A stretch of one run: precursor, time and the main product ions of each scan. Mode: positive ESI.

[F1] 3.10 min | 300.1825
96.0806: 40; 114.0910: 100; 115.0939: 5; 212.1263: 8; 230.1422: 5; 300.1794: 56

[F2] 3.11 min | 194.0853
70.0649: 15; 98.0597: 5; 100.0757: 5; 106.0650: 9; 107.0489: 67; 121.0654: 10; 134.0600: 100; 135.0442: 14
135.0629: 8; 152.0696: 30; 154.0729: 5; 169.1329: 5

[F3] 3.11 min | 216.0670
97.0666: 6; 99.0435: 19; 115.0548: 7; 121.0632: 6; 122.0929: 8; 128.9504: 8; 129.0386: 8; 141.0595: 7
152.0623: 8; 153.0688: 20; 155.1062: 6; 162.0765: 8; 164.8547: 8; 183.1007: 17; 187.0192: 6; 198.0917: 100
198.1135: 6; 199.0941: 11

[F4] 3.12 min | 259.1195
96.0803: 10; 103.0539: 9; 113.1128: 11; 120.0852: 14; 121.0308: 9; 130.0651: 13; 141.1004: 10; 152.0707: 13
152.1102: 12; 169.1329: 9; 170.0745: 15; 197.0452: 16; 197.1282: 64; 198.1311: 26; 230.0942: 13; 237.9901: 10
243.1505: 10; 259.1158: 100

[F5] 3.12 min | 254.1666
57.0687: 12; 69.0343: 13; 70.0651: 13; 85.0278: 100; 87.0429: 11; 91.0398: 14; 91.0531: 11; 97.0287: 12
98.0595: 13; 108.0854: 13; 109.0286: 12; 124.1129: 18; 127.0386: 58; 145.0493: 64; 146.0519: 11; 163.0584: 81
178.0881: 15; 197.1288: 68

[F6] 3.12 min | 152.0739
55.0178: 10; 70.0652: 12; 79.0527: 11; 89.0371: 12; 95.0485: 9; 103.9626: 8; 106.0696: 8; 107.0492: 100
109.0444: 11; 109.0755: 14; 109.1021: 8; 110.0592: 9; 116.9660: 10; 123.0125: 17; 134.0592: 61; 135.0912: 15
136.0563: 8; 136.0811: 10

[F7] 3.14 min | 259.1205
86.0609: 40; 103.0541: 15; 113.1100: 17; 120.0799: 100; 120.0884: 22; 121.1015: 14; 130.0643: 22; 152.0775: 19
170.0692: 29; 184.0834: 19; 197.1263: 58; 197.1457: 22; 198.1333: 17; 200.1216: 16; 215.1224: 15; 219.1107: 13
242.0932: 15; 257.2826: 13

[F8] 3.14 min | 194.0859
70.0647: 21; 98.0591: 7; 100.0758: 8; 103.0531: 4; 106.0646: 13; 107.0494: 69; 108.0535: 7; 121.0657: 11
133.0518: 7; 134.0596: 100; 135.0442: 15; 135.0627: 8; 152.0702: 23; 154.0730: 7; 169.1332: 7

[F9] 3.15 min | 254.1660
57.0327: 9; 61.0280: 13; 69.0334: 12; 73.0273: 15; 85.0283: 100; 86.0309: 8; 87.0432: 7; 91.0378: 7
97.0267: 15; 99.0420: 6; 101.0232: 7; 109.0283: 8; 127.0386: 56; 145.0498: 54; 163.0604: 54; 169.1375: 8
197.1298: 33; 237.1296: 6

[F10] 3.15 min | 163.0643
55.0177: 18; 69.0333: 42; 77.0386: 17; 80.9445: 35; 85.0280: 91; 91.0542: 18; 93.0445: 19; 101.0236: 19
103.0555: 16; 105.0701: 91; 109.0275: 18; 116.9660: 53; 120.0553: 100; 127.0377: 15; 132.0678: 16; 135.0912: 55
139.9815: 18; 147.0922: 29

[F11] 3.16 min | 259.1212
86.0602: 90; 86.0962: 8; 91.0544: 11; 98.0483: 8; 103.0537: 21; 107.0854: 7; 114.0541: 11; 120.0809: 100
124.1171: 7; 130.0657: 8; 131.0479: 12; 169.1304: 8; 170.0680: 43; 197.1266: 30; 198.1329: 11; 215.1181: 10
233.1262: 13; 244.1053: 9

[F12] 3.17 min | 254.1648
61.0288: 10; 69.0330: 11; 73.0283: 6; 81.0336: 12; 85.0281: 100; 87.0439: 6; 91.0383: 7; 97.0286: 10
99.0437: 10; 101.0235: 6; 109.0292: 9; 115.0374: 7; 121.0981: 5; 127.0384: 50; 145.0503: 62; 163.0597: 45
178.0913: 6; 197.1277: 19

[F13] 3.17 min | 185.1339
55.9337: 10; 69.0700: 15; 72.0440: 15; 86.0966: 100; 90.9476: 12; 97.0649: 11; 108.9579: 45; 112.1120: 39
113.9623: 11; 114.0912: 20; 126.9681: 14; 131.9745: 21; 136.9532: 12; 137.0733: 17; 140.1060: 17; 152.0972: 10
157.1341: 12; 183.1116: 13

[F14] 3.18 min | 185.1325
55.9342: 11; 72.0444: 7; 86.0963: 100; 90.9476: 10; 97.0648: 11; 108.9595: 17; 112.1125: 38; 113.0350: 5
114.0922: 22; 126.9689: 6; 128.0566: 6; 131.9752: 14; 136.9521: 5; 137.0704: 7; 140.1060: 14; 154.9641: 6
157.1347: 7; 159.9679: 5

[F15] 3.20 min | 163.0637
53.0392: 18; 61.0283: 32; 69.0325: 42; 73.0291: 23; 79.0544: 29; 81.0336: 21; 85.0283: 100; 97.0277: 18
98.9546: 18; 105.0698: 88; 109.0294: 30; 116.9650: 50; 120.0571: 80; 127.0265: 19; 133.0773: 30; 135.0922: 64
139.9822: 21; 147.0912: 47

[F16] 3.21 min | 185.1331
57.0701: 4; 69.0692: 9; 72.0436: 9; 86.0961: 100; 87.1003: 5; 90.9475: 8; 97.0652: 9; 99.0453: 5
108.9584: 11; 112.1121: 38; 113.0354: 5; 114.0918: 18; 131.9732: 9; 140.1107: 12; 154.9630: 4; 157.1322: 6

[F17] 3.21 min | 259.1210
68.0495: 4; 71.0378: 5; 86.0598: 60; 91.0546: 8; 93.0687: 4; 103.0556: 14; 114.0542: 8; 120.0807: 100
126.0418: 5; 131.0504: 9; 158.0314: 6; 170.0683: 47; 170.0986: 7; 187.1273: 8; 195.0970: 6; 197.1291: 7
215.1173: 11; 233.1339: 11

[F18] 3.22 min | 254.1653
45.0340: 12; 69.0340: 16; 81.0342: 8; 85.0283: 100; 86.0317: 6; 87.0431: 7; 91.0396: 11; 97.0277: 12
101.0224: 8; 109.0287: 17; 110.0613: 6; 115.0379: 9; 127.0378: 49; 145.0487: 53; 146.0570: 7; 163.0583: 46
164.0621: 6; 197.1289: 12

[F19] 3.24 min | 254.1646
61.0275: 11; 69.0316: 7; 81.0342: 9; 83.0384: 6; 85.0283: 100; 87.0473: 6; 91.0385: 11; 97.0272: 10
105.0702: 10; 109.0283: 17; 127.0391: 36; 145.0498: 67; 163.0600: 45; 173.1325: 6; 178.0905: 6; 180.0961: 8
180.1055: 8; 195.1099: 7

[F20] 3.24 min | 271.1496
45.0338: 21; 55.0556: 22; 89.0600: 23; 91.0537: 22; 96.0812: 100; 97.0844: 19; 109.1010: 16; 130.0683: 20
133.0837: 18; 157.1024: 21; 158.0585: 33; 168.0802: 15; 209.1271: 25; 211.1453: 17; 212.1483: 15; 227.1440: 16
245.1275: 17; 254.1088: 16

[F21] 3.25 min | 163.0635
69.0325: 14; 79.0556: 21; 80.9442: 16; 85.0290: 60; 91.0556: 19; 93.0441: 23; 105.0700: 98; 107.0503: 13
116.9661: 44; 118.0649: 16; 120.0558: 100; 127.0269: 17; 132.0680: 26; 133.0764: 26; 134.0644: 14; 135.0911: 21
144.0558: 15; 147.0915: 36

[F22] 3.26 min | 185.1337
69.0696: 12; 72.0445: 4; 86.0963: 100; 97.0644: 5; 108.9596: 10; 112.1122: 32; 113.0346: 6; 113.1152: 5
114.0911: 22; 131.9742: 7; 136.9523: 4; 140.1069: 12; 157.1338: 7

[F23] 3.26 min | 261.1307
70.0655: 8; 86.0598: 75; 91.0547: 10; 103.0541: 14; 107.0495: 33; 114.0546: 10; 120.0807: 100; 121.0843: 6
131.0492: 9; 136.0755: 21; 155.0816: 5; 169.0602: 8; 170.0682: 56; 170.0969: 9; 187.1273: 6; 215.1180: 11
233.1302: 13; 259.1132: 11

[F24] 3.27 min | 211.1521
70.0651: 100; 72.0442: 9; 80.0490: 10; 86.0960: 81; 91.0543: 38; 96.0835: 11; 98.0602: 64; 114.0923: 44
119.0493: 11; 138.1270: 58; 151.0758: 25; 153.0645: 12; 154.0747: 47; 155.0801: 10; 155.1529: 21; 183.1486: 48
192.0699: 11; 194.1214: 22

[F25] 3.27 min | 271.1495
45.0335: 11; 55.0537: 12; 65.0432: 10; 82.0655: 15; 89.0598: 16; 96.0807: 100; 97.0842: 17; 125.0978: 9
130.0507: 12; 130.0657: 18; 132.0453: 17; 133.0850: 12; 144.0852: 9; 158.0588: 37; 195.1225: 15; 211.1474: 21
233.1355: 12; 247.9768: 12

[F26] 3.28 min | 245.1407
93.0672: 51; 98.0604: 47; 107.0879: 77; 114.0930: 50; 118.0723: 89; 119.0535: 64; 120.0810: 100; 120.0904: 78
126.0515: 42; 167.0262: 83; 169.0749: 54; 170.0570: 37; 176.9751: 41; 185.1326: 66; 199.9393: 50; 202.0558: 50
202.9692: 44; 228.1055: 42

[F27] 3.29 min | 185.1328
69.0690: 6; 72.0444: 7; 86.0961: 100; 90.9475: 9; 108.9589: 18; 112.1120: 27; 114.0910: 17; 126.9684: 4
131.9734: 6; 136.9540: 4; 137.0703: 6; 140.1071: 16; 157.1367: 8

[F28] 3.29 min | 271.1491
69.0711: 8; 82.0647: 19; 89.0595: 15; 94.0636: 7; 96.0804: 100; 130.0675: 9; 132.0461: 13; 132.0503: 11
133.0501: 7; 133.0870: 9; 136.0778: 10; 144.0940: 7; 154.0856: 7; 158.0616: 29; 210.1371: 7; 211.1403: 15
223.7852: 7; 254.2097: 7

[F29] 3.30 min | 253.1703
45.0286: 24; 45.0348: 54; 61.0291: 24; 85.0085: 26; 85.0294: 100; 89.0593: 70; 107.0776: 21; 112.0418: 22
127.0380: 88; 145.0484: 50; 163.0596: 44; 175.9824: 22; 195.1142: 20; 197.1355: 21; 208.1785: 26; 216.0197: 37
219.1897: 21; 237.1296: 22

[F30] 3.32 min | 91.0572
45.0336: 5; 51.0231: 16; 55.9347: 23; 60.9248: 3; 63.0222: 5; 65.0128: 4; 65.0386: 55; 72.9389: 9
87.0045: 13; 91.0538: 100

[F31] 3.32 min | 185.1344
55.9340: 9; 69.0693: 12; 86.0968: 100; 90.9481: 19; 108.9582: 22; 112.1126: 40; 113.0337: 5; 113.9644: 6
114.0927: 29; 126.9712: 7; 131.9737: 11; 132.9739: 5; 136.9540: 11; 140.1068: 13; 154.9654: 8; 157.1331: 5
159.9670: 7; 181.9516: 8

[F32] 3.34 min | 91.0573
50.0149: 2; 51.0211: 2; 53.0030: 8; 55.9350: 8; 56.9648: 2; 57.9345: 3; 59.9301: 4; 63.0223: 4
65.0385: 44; 66.0423: 4; 71.9292: 2; 72.9362: 2; 81.9370: 2; 87.0036: 7; 91.0544: 100

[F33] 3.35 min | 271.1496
45.0332: 5; 89.0596: 10; 91.0537: 64; 96.0803: 21; 136.0753: 100; 137.0787: 10

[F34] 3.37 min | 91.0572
51.0231: 5; 53.0017: 4; 63.0217: 5; 65.0382: 53; 91.0537: 100

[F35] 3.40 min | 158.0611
55.9349: 28; 72.9368: 31; 86.0976: 15; 90.9472: 33; 97.0076: 100; 106.9933: 19; 107.9501: 10; 108.9580: 65
111.0452: 10; 123.9451: 12; 125.0022: 55; 125.9614: 36; 126.9688: 33; 131.1177: 46; 131.9751: 14; 146.9640: 30
153.9560: 28; 158.0579: 11

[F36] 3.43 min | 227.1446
68.0493: 13; 69.0691: 11; 86.0600: 100; 86.0964: 87; 91.0536: 14; 97.0643: 9; 114.0547: 51; 114.0920: 17
123.9500: 6; 136.1118: 34; 146.9624: 6; 153.1375: 22; 169.0605: 6; 170.0701: 29; 171.0709: 7; 181.9519: 15
199.1432: 49; 200.1473: 8

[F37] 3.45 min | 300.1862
55.0538: 5; 69.0701: 7; 96.0805: 36; 114.0911: 100; 115.0946: 6; 212.1286: 11; 282.1678: 4

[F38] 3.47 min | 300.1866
55.0540: 4; 69.0700: 5; 96.0807: 30; 114.0913: 100; 115.0946: 6; 212.1273: 9; 282.1707: 4

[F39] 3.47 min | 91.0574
51.0224: 3; 53.0027: 3; 55.9341: 4; 57.9348: 2; 63.0226: 8; 65.0381: 48; 66.0421: 7; 72.9373: 2
87.0040: 4; 91.0542: 100

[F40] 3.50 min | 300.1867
55.0541: 4; 69.0701: 6; 96.0806: 32; 114.0913: 100; 115.0944: 5; 212.1272: 8

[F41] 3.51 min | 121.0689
51.0221: 22; 53.0383: 32; 55.0174: 13; 65.0376: 10; 77.0387: 26; 80.0487: 6; 91.0539: 51; 92.0565: 6
93.0698: 28; 94.0405: 5; 95.0487: 28; 96.0507: 5; 102.0457: 6; 103.0542: 100; 105.0454: 22; 108.9585: 5
116.9648: 7; 121.0652: 47

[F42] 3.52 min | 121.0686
51.0229: 40; 53.0384: 59; 65.0383: 6; 66.0464: 4; 77.0392: 32; 78.0440: 5; 90.9298: 4; 91.0540: 75
92.0575: 7; 93.0696: 23; 94.0416: 14; 95.0490: 36; 102.0459: 4; 103.0543: 100; 104.0580: 8; 105.0439: 37
108.9589: 7; 121.0648: 55

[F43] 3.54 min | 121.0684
51.0226: 29; 53.0385: 60; 55.0175: 5; 65.0380: 10; 77.0385: 21; 78.0452: 5; 81.0336: 6; 91.0544: 65
93.0698: 28; 94.0408: 10; 95.0489: 26; 102.0462: 6; 103.0546: 100; 104.0589: 5; 105.0448: 25; 121.0648: 47

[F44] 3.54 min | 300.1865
69.0701: 7; 96.0810: 33; 114.0914: 100; 115.0937: 5; 212.1277: 10

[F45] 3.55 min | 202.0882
55.9345: 56; 56.9664: 18; 72.9379: 33; 89.9384: 22; 90.9471: 15; 91.0544: 15; 105.0328: 19; 108.9599: 75
125.9614: 33; 126.9671: 25; 128.9505: 52; 135.9456: 30; 146.9609: 100; 153.9557: 56; 176.9716: 28; 177.9622: 24
177.9788: 24; 181.9582: 21

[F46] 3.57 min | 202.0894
91.0540: 15; 106.9803: 17; 108.9583: 58; 125.9610: 29; 126.9708: 16; 128.9498: 52; 131.9770: 39; 146.9608: 100
147.9609: 32; 149.9898: 15; 153.9563: 60; 163.0653: 18; 174.0932: 14; 176.9715: 51; 177.9566: 23; 177.9784: 22
182.1079: 16; 202.0876: 19

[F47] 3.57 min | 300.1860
69.0695: 4; 96.0807: 28; 114.0912: 100; 115.0945: 6; 130.0644: 5; 212.1287: 9

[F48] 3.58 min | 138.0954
65.0382: 6; 91.0540: 100; 92.0575: 11; 116.9659: 7; 121.0644: 12

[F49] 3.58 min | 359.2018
121.0646: 100; 122.0687: 8; 138.0907: 14; 180.1021: 93; 181.1049: 12

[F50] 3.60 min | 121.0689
51.0227: 33; 53.0386: 70; 55.0177: 6; 65.0391: 10; 77.0382: 28; 78.0465: 4; 81.0327: 4; 91.0539: 65
93.0695: 23; 94.0410: 10; 95.0485: 33; 102.0470: 4; 103.0542: 100; 104.0587: 8; 105.0448: 25

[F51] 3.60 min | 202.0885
55.9349: 41; 72.9373: 24; 85.0290: 29; 90.9476: 23; 91.0540: 27; 108.9580: 49; 117.9365: 18; 125.9624: 36
128.0632: 27; 128.9502: 30; 144.0801: 18; 146.9628: 100; 146.9800: 21; 149.9861: 23; 153.9561: 57; 158.9610: 19
176.9700: 41; 202.0877: 23

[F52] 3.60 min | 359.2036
121.0645: 100; 122.0685: 9; 138.0912: 15; 180.1021: 97; 181.1044: 10

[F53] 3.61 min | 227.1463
68.0493: 41; 69.0701: 11; 86.0600: 70; 86.0961: 100; 96.0432: 8; 108.9572: 11; 113.0705: 46; 114.0545: 29
114.0908: 13; 136.1128: 14; 136.9525: 8; 146.9615: 11; 153.1385: 28; 170.0687: 13; 181.1344: 58; 181.9515: 26
199.1449: 14; 209.1275: 15

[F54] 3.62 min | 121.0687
51.0227: 34; 53.0384: 59; 54.0413: 4; 65.0387: 9; 77.0384: 30; 91.0540: 62; 93.0697: 24; 94.0420: 10
95.0491: 33; 102.0466: 4; 103.0544: 100; 104.0579: 6; 105.0445: 25; 121.0651: 43

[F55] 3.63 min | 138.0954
65.0383: 6; 91.0542: 100; 92.0578: 17; 93.0695: 6; 103.0542: 8; 116.9658: 9; 121.0645: 17

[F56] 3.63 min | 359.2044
121.0648: 100; 122.0679: 8; 138.0918: 12; 180.1021: 81; 181.1054: 11

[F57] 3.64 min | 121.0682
51.0227: 28; 53.0383: 63; 55.0176: 8; 65.0385: 8; 77.0383: 27; 81.0328: 5; 91.0539: 62; 93.0697: 33
94.0411: 4; 95.0486: 43; 102.0468: 5; 103.0543: 100; 104.0570: 9; 105.0451: 30; 108.9576: 5; 121.0646: 51

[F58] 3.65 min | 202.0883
55.9351: 18; 72.9367: 21; 90.9469: 17; 105.0686: 19; 108.9594: 19; 113.9658: 14; 117.0737: 14; 117.9354: 16
125.9600: 22; 128.9484: 45; 129.0531: 26; 130.0667: 44; 135.9454: 20; 138.1008: 16; 146.9611: 100; 153.9555: 60
176.9706: 56; 202.0844: 15

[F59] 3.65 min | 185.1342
67.0530: 12; 71.0779: 14; 72.0456: 14; 86.0968: 100; 90.9479: 21; 97.9690: 12; 108.9576: 61; 112.1124: 52
114.0911: 66; 125.9642: 15; 126.9691: 30; 129.0706: 13; 131.9756: 45; 136.9547: 17; 140.1061: 32; 154.9659: 15
157.1335: 15; 165.1078: 11

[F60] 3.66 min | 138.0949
53.0385: 5; 91.0540: 100; 92.0580: 13; 93.0698: 4; 103.0542: 5; 116.9663: 9; 121.0643: 15

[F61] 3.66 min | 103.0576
50.0145: 7; 51.0232: 21; 53.0380: 100; 56.9650: 27; 57.0316: 11; 57.0516: 10; 58.0645: 12; 64.0243: 6
75.0193: 9; 77.0393: 24; 78.0418: 11; 88.0236: 16; 91.0385: 8; 95.0056: 10; 95.0490: 25; 97.0084: 16
97.9489: 8; 103.0539: 56

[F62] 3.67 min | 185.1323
55.9347: 19; 72.0456: 17; 86.0961: 100; 90.9475: 19; 97.9684: 11; 108.9585: 49; 112.1129: 25; 113.0339: 11
114.0908: 58; 123.9459: 11; 126.9693: 15; 131.9752: 26; 140.1076: 34; 153.9556: 10; 154.9633: 16; 159.9670: 11
181.9500: 12; 181.9561: 13

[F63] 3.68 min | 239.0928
80.9477: 5; 81.0696: 5; 87.0678: 6; 91.0537: 11; 93.0689: 8; 103.0544: 7; 116.9687: 5; 121.0644: 100
122.0686: 9; 126.0929: 6; 138.0914: 16; 150.0921: 5; 164.1262: 5; 170.0665: 5; 180.1012: 27; 181.1058: 5
204.9467: 5; 223.1654: 5

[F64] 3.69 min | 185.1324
56.0495: 14; 72.0442: 14; 86.0965: 100; 90.9480: 10; 91.0547: 8; 108.9578: 49; 112.1122: 38; 113.9633: 11
114.0916: 64; 125.9613: 11; 131.9740: 25; 136.9542: 13; 140.1067: 44; 148.9749: 9; 153.9551: 7; 154.9653: 11
157.1344: 9; 159.9693: 11

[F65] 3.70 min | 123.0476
51.0227: 35; 53.0385: 73; 55.0175: 9; 65.0389: 8; 67.0541: 7; 77.0382: 27; 80.0491: 12; 91.0535: 30
93.0707: 13; 94.0412: 7; 95.0491: 100; 103.0544: 30; 104.0575: 7; 105.0440: 31; 108.9576: 14; 116.9657: 7
121.0644: 17; 123.0439: 7

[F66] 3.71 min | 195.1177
70.0656: 30; 72.0812: 8; 91.0542: 14; 93.0693: 7; 98.0611: 21; 103.0536: 13; 121.0647: 32; 122.0839: 7
124.1129: 9; 135.0911: 43; 136.0995: 25; 147.0920: 100; 148.0952: 13; 149.1058: 13; 154.0731: 18; 164.0938: 12
169.1342: 16; 177.1043: 8

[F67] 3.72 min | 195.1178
70.0644: 20; 72.0806: 8; 91.0539: 15; 98.0593: 17; 121.0641: 28; 121.0761: 8; 122.0836: 10; 123.0917: 11
135.0439: 9; 135.0913: 51; 136.0978: 30; 147.0919: 100; 148.0954: 9; 149.1077: 12; 154.0748: 10; 164.0947: 14
165.1024: 9; 169.1342: 16

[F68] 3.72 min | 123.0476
51.0226: 26; 53.0385: 35; 67.0543: 6; 77.0390: 24; 80.0489: 9; 90.9471: 6; 91.0541: 23; 93.0697: 9
95.0487: 100; 96.0540: 6; 103.0536: 26; 104.0566: 6; 105.0445: 22; 108.9578: 7; 116.9662: 6; 117.9578: 6
121.0638: 11; 123.0441: 7

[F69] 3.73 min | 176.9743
53.0384: 7; 77.0389: 9; 91.0542: 32; 93.0698: 13; 95.0501: 6; 103.0541: 23; 105.0454: 4; 118.0649: 5
121.0648: 100; 130.0641: 5; 132.0791: 7; 160.0759: 6

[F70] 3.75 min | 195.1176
70.0654: 10; 91.0542: 6; 93.0699: 6; 98.0595: 11; 105.0449: 5; 121.0644: 19; 123.0916: 11; 132.0683: 6
135.0915: 41; 136.0983: 18; 139.0743: 7; 147.0916: 100; 148.0937: 7; 149.1072: 9; 164.0931: 8; 165.1049: 7
169.1345: 7; 177.1019: 7

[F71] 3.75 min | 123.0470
51.0224: 19; 53.0383: 38; 65.0395: 7; 67.0553: 7; 77.0388: 25; 80.0485: 10; 91.0541: 18; 93.0688: 10
94.0416: 7; 95.0491: 100; 96.0434: 7; 103.0542: 26; 104.0580: 9; 105.0446: 22; 108.9571: 11; 121.0641: 16
123.0437: 9

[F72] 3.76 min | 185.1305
55.9339: 29; 86.0962: 88; 90.9466: 48; 97.9687: 31; 108.9580: 94; 112.1117: 48; 114.0903: 100; 117.0598: 21
123.9452: 25; 125.9588: 27; 126.9685: 30; 131.9745: 44; 136.9534: 27; 140.1054: 39; 153.9550: 25; 154.9619: 22
181.9523: 25; 185.1328: 27

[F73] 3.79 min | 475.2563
249.1213: 100; 250.1244: 10; 267.1313: 28; 268.1336: 5; 290.1506: 7

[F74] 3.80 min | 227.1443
58.0651: 10; 68.0494: 35; 72.0443: 18; 86.0601: 100; 86.0965: 40; 87.0633: 5; 114.0551: 21; 114.0916: 19
136.1121: 11; 153.1385: 6; 170.0685: 6; 199.1440: 23

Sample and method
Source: Salinispora arenicola
MS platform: QToF Bruker Impact 2
Material: culture extract
Time: 14 days
Strain: SH-78
Medium: A1 solid agar medium
Setting: solid culture
Extract: ethyl acetate
Project: Salinispora Arenicola Culture Solide 14 jours Acetate
